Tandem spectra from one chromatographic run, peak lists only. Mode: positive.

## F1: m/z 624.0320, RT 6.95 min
m/e: 393.9689 413.9742 415.9704 455.9856 475.9924 477.9867 540.0049 558.0144 622.0285 624.0310
rel. int.: 33 22 23 25 29 49 126 40 1000 20

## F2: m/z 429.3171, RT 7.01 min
m/e: 85.0939 95.0897 99.0751 137.1389 147.1211 163.0132 169.0255 171.1070 185.1327 214.0933 226.0764 260.0997 260.1574 303.6828 319.8366 371.9970 376.2609 429.3178
rel. int.: 96 91 74 94 78 115 76 81 77 72 73 101 73 86 78 76 103 1000

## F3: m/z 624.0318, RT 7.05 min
m/e: 331.9523 393.9691 455.9856 475.9923 477.9873 540.0041 558.0147 622.0283 624.0309
rel. int.: 21 29 23 27 48 119 45 1000 26

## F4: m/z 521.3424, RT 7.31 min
m/e: 114.0916 159.0093 169.0100 184.0710 271.1526 281.0445 281.9683 303.1116 308.8800 348.1063 351.7428 367.1974 391.6648 393.0783 396.8232 413.7210 454.8175 521.3407
rel. int.: 101 104 101 178 117 107 101 112 109 101 101 118 104 99 102 135 123 1000

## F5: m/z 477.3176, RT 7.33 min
m/e: 107.0900 127.0363 145.0981 150.9870 174.9979 177.1105 205.1236 205.9672 215.0192 308.3280 326.0807 326.8565 383.7548 414.3115 415.7612 419.1443 475.4276 477.3196
rel. int.: 73 73 90 85 76 96 74 81 77 162 73 71 88 77 69 77 77 1000

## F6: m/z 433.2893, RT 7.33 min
m/e: 133.0680 164.0695 165.0947 174.9821 178.9990 184.0754 185.0018 227.0878 233.0210 241.0695 261.0591 273.9125 323.8734 332.9435 343.1876 346.9316 417.2946 433.2892
rel. int.: 147 147 139 130 145 154 186 147 156 132 162 130 154 141 171 141 134 1000

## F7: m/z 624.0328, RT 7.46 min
m/e: 393.9692 413.9767 455.9865 475.9933 477.9897 540.0041 558.0158 622.0284 624.0313
rel. int.: 32 20 30 33 50 126 42 1000 24

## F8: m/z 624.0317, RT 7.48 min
m/e: 393.9698 413.9757 455.9863 475.9926 477.9887 540.0045 541.0075 558.0151 622.0292 624.0316
rel. int.: 31 22 29 27 49 135 20 45 1000 29

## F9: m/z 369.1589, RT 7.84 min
m/e: 97.9690 98.9623 115.9656 118.9658 126.9693 139.9989 141.9593 156.9775 158.9929 160.9715 170.9954 173.0111 174.9893 176.9873 184.9843 185.0084 189.0080 203.0212
rel. int.: 1000 338 308 442 485 304 626 465 587 302 628 292 977 522 351 365 587 397

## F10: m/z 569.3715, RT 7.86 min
m/e: 113.9805 158.9718 159.9804 170.0050 173.9967 182.0275 184.0229 202.0302 221.1306 280.1079 282.1243 285.1466 299.1297 301.1411 319.1581 357.2219 456.8079 556.2816
rel. int.: 318 464 568 732 395 318 432 373 327 418 1000 404 477 813 582 323 323 391

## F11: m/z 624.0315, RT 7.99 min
m/e: 393.9686 413.9756 415.9716 455.9861 475.9929 477.9883 540.0044 558.0127 622.0284 624.0312
rel. int.: 33 27 23 32 29 54 126 53 1000 22

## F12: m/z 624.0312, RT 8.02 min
m/e: 393.9686 455.9858 475.9921 477.9883 540.0045 558.0154 622.0286 624.0327
rel. int.: 27 23 25 45 127 41 1000 24

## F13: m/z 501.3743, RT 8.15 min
m/e: 141.0421 152.1421 161.9733 174.9664 200.1016 219.9911 234.0326 239.9814 247.1098 263.8480 270.9565 290.8593 343.2135 351.2101 365.9721 378.7560 455.2884 501.3732
rel. int.: 126 95 83 106 92 103 88 80 81 92 83 81 89 83 87 84 89 1000

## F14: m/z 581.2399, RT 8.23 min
m/e: 151.0164 163.0130 204.1428 234.1601 257.0570 260.1624 261.0015 307.1141 311.1061 337.0202 338.0204 363.1849 393.0842 469.1198 470.1272 525.1789 526.1750 579.3629
rel. int.: 162 117 114 119 117 121 116 167 145 454 136 134 112 253 194 1000 177 136

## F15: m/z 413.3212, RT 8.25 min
m/e: 108.0960 110.0015 132.9878 137.1320 149.1365 175.1111 177.0313 181.0206 182.9836 187.1451 191.1748 200.0145 224.0637 236.9457 241.0851 347.7840 411.2587 413.3217
rel. int.: 91 64 71 70 69 68 70 63 64 76 76 65 71 72 65 64 73 1000

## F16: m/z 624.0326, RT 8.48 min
m/e: 331.9523 393.9698 413.9769 455.9854 475.9908 477.9875 540.0049 558.0153 622.0284 624.0325
rel. int.: 23 31 22 27 35 42 116 43 1000 27

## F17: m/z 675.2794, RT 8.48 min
m/e: 125.0013 171.1019 179.1747 184.0716 185.0761 225.0109 289.0867 322.9264 333.2340 379.6618 409.1671 425.2096 471.1297 489.1389 588.4014 654.3024 673.2767 675.2784
rel. int.: 82 45 42 359 42 42 54 48 41 42 93 48 41 48 41 42 41 1000

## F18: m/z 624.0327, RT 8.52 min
m/e: 393.9699 415.9706 455.9857 475.9919 477.9892 540.0051 558.0148 622.0288 624.0325
rel. int.: 34 26 34 35 45 132 42 1000 26

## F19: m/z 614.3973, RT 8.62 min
m/e: 155.9848 212.0491 224.0500 238.0643 255.0670 256.0739 277.0873 278.0932 291.1043 292.1079 295.0981 296.1012 332.1429 334.1584 335.1634 336.1691 337.1660 352.1727
rel. int.: 81 105 144 119 77 81 335 151 125 97 235 86 194 1000 327 77 135 95

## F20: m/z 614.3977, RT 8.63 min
m/e: 155.9862 182.0043 188.0163 238.0639 252.0885 263.0728 264.0781 265.0854 275.0723 277.0868 278.0948 291.1014 292.1079 295.0988 330.1323 332.1409 334.1582 335.1630
rel. int.: 185 100 102 288 103 130 145 113 134 256 121 180 113 236 106 273 1000 528

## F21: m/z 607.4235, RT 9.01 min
m/e: 129.9698 141.9715 142.0065 170.0010 173.9949 184.0152 188.0117 202.0268 226.0660 308.1415 310.1581 311.1618 329.1752 347.1881 351.2250 352.2292 370.1755 607.4184
rel. int.: 293 268 315 715 240 268 891 235 326 266 1000 586 474 703 788 321 233 339

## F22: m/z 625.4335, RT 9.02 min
m/e: 331.9528 393.9690 413.9745 415.9720 455.9840 475.9954 477.9865 478.9923 540.0032 541.0052 558.0170 559.0198 622.0278 623.0302
rel. int.: 27 30 22 26 56 39 70 20 133 46 31 22 1000 398

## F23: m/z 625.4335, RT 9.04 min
m/e: 289.9424 331.9516 393.9714 415.9710 455.9871 475.9932 477.9871 540.0042 541.0054 558.0132 559.0170 622.0277 623.0295
rel. int.: 21 24 31 24 26 32 54 110 49 46 21 1000 343

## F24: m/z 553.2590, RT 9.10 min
m/e: 109.0995 113.9801 120.0879 125.0001 133.0635 167.0686 186.0415 256.0624 259.0163 270.9424 276.9167 283.1836 295.1991 313.2031 338.9725 364.1862 419.1855 553.2586
rel. int.: 35 35 41 35 52 31 31 35 42 32 31 35 49 37 32 34 56 1000

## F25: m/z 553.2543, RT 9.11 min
m/e: 120.0902 123.1151 129.9747 155.0169 169.0179 183.0105 199.0711 205.0897 231.1015 301.2119 331.2146 339.8928 419.1834 420.1871 478.3372 490.2564 509.2969 553.2543
rel. int.: 29 27 33 29 47 30 30 36 37 48 38 28 129 84 47 35 29 1000

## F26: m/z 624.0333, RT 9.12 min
m/e: 393.9703 415.9710 455.9870 475.9919 477.9873 540.0054 558.0154 622.0289 624.0319
rel. int.: 29 21 30 31 59 124 41 1000 31

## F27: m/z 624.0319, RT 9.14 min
m/e: 331.9531 393.9689 413.9754 455.9870 475.9916 477.9890 540.0056 558.0153 622.0287 624.0316
rel. int.: 23 36 22 29 30 65 135 52 1000 34

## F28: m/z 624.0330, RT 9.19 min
m/e: 331.9524 393.9705 413.9744 455.9868 475.9918 477.9878 540.0048 558.0156 622.0289 624.0330
rel. int.: 22 37 23 28 38 52 136 43 1000 27

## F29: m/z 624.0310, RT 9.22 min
m/e: 331.9533 393.9692 413.9756 415.9721 455.9869 475.9920 477.9884 540.0054 541.0073 558.0161 622.0291 624.0333
rel. int.: 23 34 26 20 28 28 54 144 21 47 1000 24

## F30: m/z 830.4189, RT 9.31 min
m/e: 175.0111 184.0737 217.1583 261.0207 311.0009 376.1108 388.1990 443.1552 479.3441 506.5908 526.6544 552.1984 576.2213 578.7401 586.1758 592.2581 812.4048 830.4213
rel. int.: 104 232 106 103 101 126 104 106 104 103 106 110 115 98 98 390 123 1000

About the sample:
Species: Homo sapiens
Acquired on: maXis
Material: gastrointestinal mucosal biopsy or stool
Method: organic extract, maXis
Dataset: Human dataset
Accession: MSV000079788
